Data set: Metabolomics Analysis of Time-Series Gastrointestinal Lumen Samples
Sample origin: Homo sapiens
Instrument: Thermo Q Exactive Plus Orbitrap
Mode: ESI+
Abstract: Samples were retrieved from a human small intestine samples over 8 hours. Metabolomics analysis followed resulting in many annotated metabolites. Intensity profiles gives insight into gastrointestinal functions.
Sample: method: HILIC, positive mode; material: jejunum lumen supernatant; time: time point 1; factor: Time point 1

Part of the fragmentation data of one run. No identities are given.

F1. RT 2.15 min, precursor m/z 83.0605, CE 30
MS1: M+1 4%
56.050:2
83.061:100

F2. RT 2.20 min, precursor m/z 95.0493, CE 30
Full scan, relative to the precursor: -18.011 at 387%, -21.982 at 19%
67.055:31
95.049:100

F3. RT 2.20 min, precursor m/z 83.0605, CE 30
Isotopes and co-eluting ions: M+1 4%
56.050:2
83.061:100

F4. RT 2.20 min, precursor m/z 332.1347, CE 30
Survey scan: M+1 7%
91.054:100
119.086:99
229.976:81

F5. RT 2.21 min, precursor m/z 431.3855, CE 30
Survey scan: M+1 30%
77.083:31
81.070:64
83.086:39
95.086:36
118.147:34
173.133:37
175.150:30
197.189:100
228.196:29
263.746:29
304.187:39
389.384:27

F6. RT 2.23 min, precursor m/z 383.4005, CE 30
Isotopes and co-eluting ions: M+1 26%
67.085:92
133.978:100
184.164:100
262.238:99
269.871:79

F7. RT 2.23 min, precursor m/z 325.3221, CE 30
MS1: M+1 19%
325.091:1
325.322:100

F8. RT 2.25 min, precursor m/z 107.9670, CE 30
57.022:65
80.049:100

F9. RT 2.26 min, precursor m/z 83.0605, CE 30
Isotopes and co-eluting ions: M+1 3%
56.050:2
83.061:100

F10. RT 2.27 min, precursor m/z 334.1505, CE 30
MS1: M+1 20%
127.039:100
129.443:44
212.078:44

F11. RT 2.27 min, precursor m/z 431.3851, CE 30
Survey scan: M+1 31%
81.070:100
107.085:77
149.132:73
210.061:66
304.177:77

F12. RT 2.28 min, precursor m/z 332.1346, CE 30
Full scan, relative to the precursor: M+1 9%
55.986:78
124.119:100
149.060:98
176.928:78
190.120:91
231.235:96
246.011:100

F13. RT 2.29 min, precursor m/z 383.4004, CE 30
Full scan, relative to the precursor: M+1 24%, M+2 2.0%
105.938:98
150.003:84
180.904:100
201.157:91
338.343:96

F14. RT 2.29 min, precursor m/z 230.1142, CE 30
58.065:89
68.885:57
117.938:50
124.088:100
148.087:56
192.939:48

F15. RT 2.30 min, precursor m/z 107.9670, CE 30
73.355:97
83.034:100

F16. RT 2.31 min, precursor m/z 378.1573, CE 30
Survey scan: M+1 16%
61.977:16
81.088:18
107.008:18
109.029:100
130.915:19

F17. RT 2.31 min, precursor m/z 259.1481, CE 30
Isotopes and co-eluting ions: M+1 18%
75.108:35
163.050:78
188.071:50
199.970:100
216.067:62
242.044:37

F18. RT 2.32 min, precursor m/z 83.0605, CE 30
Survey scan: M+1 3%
56.050:2
83.060:100

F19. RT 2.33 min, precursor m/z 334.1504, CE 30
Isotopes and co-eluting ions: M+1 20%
127.039:95
134.084:40
145.050:66
197.182:100
197.203:98
266.947:41
304.177:46

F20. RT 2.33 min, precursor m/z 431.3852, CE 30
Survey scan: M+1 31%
81.070:72
83.086:75
95.086:100
131.086:52
175.149:64
271.760:53
400.856:61

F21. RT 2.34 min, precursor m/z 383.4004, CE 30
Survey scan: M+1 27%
61.088:100
151.149:91
181.016:89

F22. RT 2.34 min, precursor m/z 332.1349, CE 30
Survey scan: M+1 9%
119.086:100
133.157:54
164.992:64

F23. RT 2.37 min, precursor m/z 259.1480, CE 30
65.957:50
109.028:100
142.141:57
199.956:95
216.067:87

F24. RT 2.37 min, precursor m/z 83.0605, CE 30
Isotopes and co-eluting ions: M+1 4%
56.050:2
83.061:100

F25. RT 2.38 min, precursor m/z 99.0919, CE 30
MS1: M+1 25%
58.066:100
99.092:25

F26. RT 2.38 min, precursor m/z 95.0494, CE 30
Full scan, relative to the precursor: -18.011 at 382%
67.054:27
95.049:100

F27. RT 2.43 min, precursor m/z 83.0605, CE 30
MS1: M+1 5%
56.050:2
83.061:100

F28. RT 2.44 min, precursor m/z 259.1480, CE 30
101.903:56
105.847:59
114.846:49
216.067:100

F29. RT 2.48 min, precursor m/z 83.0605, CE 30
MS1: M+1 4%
56.050:2
83.061:100

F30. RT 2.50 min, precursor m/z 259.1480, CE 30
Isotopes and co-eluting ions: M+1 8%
163.051:74
216.068:72
231.080:100

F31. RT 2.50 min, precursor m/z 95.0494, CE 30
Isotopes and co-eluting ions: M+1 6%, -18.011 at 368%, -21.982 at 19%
67.054:27
95.049:100

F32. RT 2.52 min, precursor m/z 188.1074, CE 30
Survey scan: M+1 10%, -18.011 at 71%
164.991:1
188.107:100

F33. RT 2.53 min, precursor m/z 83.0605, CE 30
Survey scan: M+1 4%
56.050:2
83.061:100

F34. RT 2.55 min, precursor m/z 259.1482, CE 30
186.974:100
254.272:97

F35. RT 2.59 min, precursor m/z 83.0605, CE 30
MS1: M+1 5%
56.050:2
83.060:100

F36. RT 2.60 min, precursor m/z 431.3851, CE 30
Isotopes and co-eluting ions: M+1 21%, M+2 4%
81.070:50
83.085:27
95.086:48
197.191:100
197.209:38

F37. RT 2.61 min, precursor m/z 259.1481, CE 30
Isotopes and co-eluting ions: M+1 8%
69.052:12
158.105:13
259.146:100

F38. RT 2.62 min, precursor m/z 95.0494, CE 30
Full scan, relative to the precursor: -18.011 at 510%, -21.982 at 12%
67.055:26
95.049:100

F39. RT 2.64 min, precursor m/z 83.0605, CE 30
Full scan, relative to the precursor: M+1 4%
56.050:2
83.061:100

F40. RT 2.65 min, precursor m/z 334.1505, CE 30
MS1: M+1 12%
70.909:91
118.049:91
161.036:96
161.208:91
176.011:100
334.148:94
